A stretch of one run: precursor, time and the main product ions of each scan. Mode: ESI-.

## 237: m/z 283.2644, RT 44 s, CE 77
very strong, above 70% of base peak: m/z 283.264

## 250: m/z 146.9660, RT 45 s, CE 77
very strong, above 70% of base peak: m/z 61.988
weak, below 10%: m/z 45.993 146.966

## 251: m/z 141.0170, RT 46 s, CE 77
very strong, above 70% of base peak: m/z 59.014

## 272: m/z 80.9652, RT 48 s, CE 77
very strong, above 70% of base peak: m/z 80.965
weak, below 10%: m/z 63.963

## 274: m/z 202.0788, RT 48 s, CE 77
very strong, above 70% of base peak: m/z 158.977
medium, 10-30%: m/z 59.014 121.030
weak, below 10%: m/z 61.988 63.083 99.963 115.041 138.876 160.957 165.053 174.039

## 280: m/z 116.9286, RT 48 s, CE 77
very strong, above 70% of base peak: m/z 116.929
medium, 10-30%: m/z 99.926
weak, below 10%: m/z 59.014 100.926

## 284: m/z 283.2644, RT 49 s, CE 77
very strong, above 70% of base peak: m/z 283.264
weak, below 10%: m/z 283.224 283.306

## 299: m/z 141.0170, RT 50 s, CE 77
very strong, above 70% of base peak: m/z 59.014
weak, below 10%: m/z 141.017

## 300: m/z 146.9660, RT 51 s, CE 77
very strong, above 70% of base peak: m/z 61.988
weak, below 10%: m/z 45.993 146.966

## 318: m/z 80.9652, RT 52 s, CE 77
very strong, above 70% of base peak: m/z 80.965
weak, below 10%: m/z 47.729 78.943

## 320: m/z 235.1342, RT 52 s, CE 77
very strong, above 70% of base peak: m/z 78.959
medium, 10-30%: m/z 167.048
weak, below 10%: m/z 59.014 79.957 80.965 192.964 194.982 219.069

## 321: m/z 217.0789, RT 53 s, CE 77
very strong, above 70% of base peak: m/z 135.076
medium, 10-30%: m/z 59.014
weak, below 10%: m/z 61.988 79.957 80.965 89.043 91.040 99.006 106.078 135.045 174.992

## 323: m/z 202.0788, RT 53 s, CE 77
very strong, above 70% of base peak: m/z 158.977
weak, below 10%: m/z 46.027 59.014 61.989 69.044 96.022 121.030 129.056 178.041

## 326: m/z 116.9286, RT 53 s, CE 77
very strong, above 70% of base peak: m/z 116.929
strong, 30-70%: m/z 99.926
weak, below 10%: m/z 59.014 100.926

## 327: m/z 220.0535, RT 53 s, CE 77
very strong, above 70% of base peak: m/z 61.988
medium, 10-30%: m/z 135.076
weak, below 10%: m/z 101.981 116.968 148.113

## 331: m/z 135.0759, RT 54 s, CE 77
very strong, above 70% of base peak: m/z 135.076
weak, below 10%: m/z 50.055 68.906 89.043 106.078 109.942

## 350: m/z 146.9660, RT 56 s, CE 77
very strong, above 70% of base peak: m/z 61.988
weak, below 10%: m/z 45.993 146.966

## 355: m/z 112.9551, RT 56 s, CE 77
very strong, above 70% of base peak: m/z 41.003
strong, 30-70%: m/z 68.996 95.952
medium, 10-30%: m/z 84.993 112.955
weak, below 10%: m/z 40.019 79.957

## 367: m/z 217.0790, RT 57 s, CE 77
very strong, above 70% of base peak: m/z 135.076
weak, below 10%: m/z 59.014 61.988 80.965 99.006 106.078 174.993

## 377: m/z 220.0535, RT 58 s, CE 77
very strong, above 70% of base peak: m/z 61.988
medium, 10-30%: m/z 135.076
weak, below 10%: m/z 101.981 116.968 148.113

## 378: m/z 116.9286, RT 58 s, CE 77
very strong, above 70% of base peak: m/z 116.929
strong, 30-70%: m/z 99.926
weak, below 10%: m/z 59.014

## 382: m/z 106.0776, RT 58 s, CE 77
very strong, above 70% of base peak: m/z 106.078
medium, 10-30%: m/z 59.997
weak, below 10%: m/z 44.021 92.095

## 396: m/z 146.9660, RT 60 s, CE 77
very strong, above 70% of base peak: m/z 61.988
weak, below 10%: m/z 45.994 146.966

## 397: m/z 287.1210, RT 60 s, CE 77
very strong, above 70% of base peak: m/z 129.056 135.076
weak, below 10%: m/z 59.014 61.988 79.957 86.970 101.061 122.976 130.059 140.986 144.962 169.048 174.992 175.068 183.027 184.036 188.952 189.048 190.056 287.121

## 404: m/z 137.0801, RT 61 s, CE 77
very strong, above 70% of base peak: m/z 137.080
strong, 30-70%: m/z 111.938
medium, 10-30%: m/z 79.957 94.981
weak, below 10%: m/z 57.053 61.988 65.999 66.010 66.023 76.970 77.965 78.959 87.935 93.035 99.926 106.078 109.942 110.945

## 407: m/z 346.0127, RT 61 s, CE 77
very strong, above 70% of base peak: m/z 135.076
strong, 30-70%: m/z 144.962 188.952 193.035
weak, below 10%: m/z 59.014 61.988 74.962 89.949 92.928 106.078 129.056 146.966 228.944

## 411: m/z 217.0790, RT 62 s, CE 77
very strong, above 70% of base peak: m/z 135.076
medium, 10-30%: m/z 59.014
weak, below 10%: m/z 61.988 106.078 171.885 174.992

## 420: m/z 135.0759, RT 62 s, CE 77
very strong, above 70% of base peak: m/z 135.076
weak, below 10%: m/z 54.914 59.889 74.062 106.078

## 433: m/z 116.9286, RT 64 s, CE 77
very strong, above 70% of base peak: m/z 116.929
strong, 30-70%: m/z 99.926
weak, below 10%: m/z 59.014 100.926

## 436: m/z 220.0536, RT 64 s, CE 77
very strong, above 70% of base peak: m/z 61.988
medium, 10-30%: m/z 135.076
weak, below 10%: m/z 59.014 79.957 97.003 101.981 116.969 117.865 127.890 173.883 207.103

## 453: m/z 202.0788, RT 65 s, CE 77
very strong, above 70% of base peak: m/z 158.978
strong, 30-70%: m/z 48.527 49.550 50.307 54.052 66.391 75.678 76.743 108.464 114.439 141.599 143.696 176.303 179.960 181.637

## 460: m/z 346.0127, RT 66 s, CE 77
very strong, above 70% of base peak: m/z 135.076
strong, 30-70%: m/z 144.962 188.952 193.035
medium, 10-30%: m/z 61.988
weak, below 10%: m/z 59.014 74.962 79.958 89.949 92.928 99.926 106.078 110.054 116.929 119.947 122.976 146.966 192.959 228.945 289.320 327.789

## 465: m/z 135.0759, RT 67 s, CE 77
very strong, above 70% of base peak: m/z 135.076
weak, below 10%: m/z 63.938 89.043 106.078 109.942

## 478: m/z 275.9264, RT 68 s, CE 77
very strong, above 70% of base peak: m/z 61.988
medium, 10-30%: m/z 59.014 119.947 121.944 146.959
weak, below 10%: m/z 80.965 166.062 190.949 204.176

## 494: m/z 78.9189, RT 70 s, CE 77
very strong, above 70% of base peak: m/z 78.919

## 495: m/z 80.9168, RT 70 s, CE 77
very strong, above 70% of base peak: m/z 80.917
weak, below 10%: m/z 80.965

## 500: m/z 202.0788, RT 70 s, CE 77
very strong, above 70% of base peak: m/z 158.978
strong, 30-70%: m/z 59.014
medium, 10-30%: m/z 79.958
weak, below 10%: m/z 70.890 72.106 78.919 84.879 86.078 92.928 117.929 122.976 123.902 157.136 174.796 192.908 193.929

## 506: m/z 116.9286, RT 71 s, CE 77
very strong, above 70% of base peak: m/z 116.929
strong, 30-70%: m/z 99.926
weak, below 10%: m/z 59.014 100.926

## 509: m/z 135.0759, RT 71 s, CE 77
very strong, above 70% of base peak: m/z 135.076
weak, below 10%: m/z 41.996 89.043 106.078 109.942

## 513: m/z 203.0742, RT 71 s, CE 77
very strong, above 70% of base peak: m/z 158.978
strong, 30-70%: m/z 70.963 91.104 118.907 145.131 197.811

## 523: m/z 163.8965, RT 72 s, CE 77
very strong, above 70% of base peak: m/z 61.988 78.919
medium, 10-30%: m/z 163.897
weak, below 10%: m/z 45.993 90.010 91.055 92.051 120.046 134.024

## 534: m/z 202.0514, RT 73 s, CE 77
very strong, above 70% of base peak: m/z 63.035 144.919 175.885 187.873

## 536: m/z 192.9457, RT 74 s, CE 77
very strong, above 70% of base peak: m/z 148.956
weak, below 10%: m/z 92.002 92.937 135.076 146.959 192.946

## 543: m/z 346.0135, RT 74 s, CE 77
very strong, above 70% of base peak: m/z 135.076
strong, 30-70%: m/z 144.962 188.952 193.035
weak, below 10%: m/z 52.894 59.014 61.988 74.962 78.919 78.959 79.958 80.917 89.949 92.928 120.057 122.976 192.959 228.944

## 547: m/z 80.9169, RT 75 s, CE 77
very strong, above 70% of base peak: m/z 80.917
weak, below 10%: m/z 80.965

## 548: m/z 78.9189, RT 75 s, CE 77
very strong, above 70% of base peak: m/z 78.919

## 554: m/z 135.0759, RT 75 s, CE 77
very strong, above 70% of base peak: m/z 135.076
weak, below 10%: m/z 43.041 47.019 88.938 89.043 95.983 106.078

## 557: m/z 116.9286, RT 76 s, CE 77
very strong, above 70% of base peak: m/z 116.929
strong, 30-70%: m/z 99.926
weak, below 10%: m/z 100.926

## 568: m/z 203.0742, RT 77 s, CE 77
very strong, above 70% of base peak: m/z 158.978
strong, 30-70%: m/z 59.014 69.068 131.890

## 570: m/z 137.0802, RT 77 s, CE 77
very strong, above 70% of base peak: m/z 137.080
strong, 30-70%: m/z 111.938
medium, 10-30%: m/z 76.970 78.919 79.957 94.981
weak, below 10%: m/z 41.999 44.903 50.917 61.989 66.010 77.966 78.959 93.035 99.926 108.046 109.942 110.946

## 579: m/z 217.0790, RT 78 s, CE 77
very strong, above 70% of base peak: m/z 135.076
medium, 10-30%: m/z 59.014
weak, below 10%: m/z 61.988 63.963 78.919 80.917 106.078 116.929 125.893 136.863 150.023 170.888 171.886 174.993

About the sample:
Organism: Mus musculus
Mass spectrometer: Thermo orbitrap exploris 240
Treatment: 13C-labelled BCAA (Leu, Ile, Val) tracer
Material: differentiated brown adipocytes
Genotype: control (empty vector)
Time: 24 h
Sample: chromatography: HILIC; ACQUITY UPLC BEH Amide (100 × 2.1mm, 1.7um); Cell
Project: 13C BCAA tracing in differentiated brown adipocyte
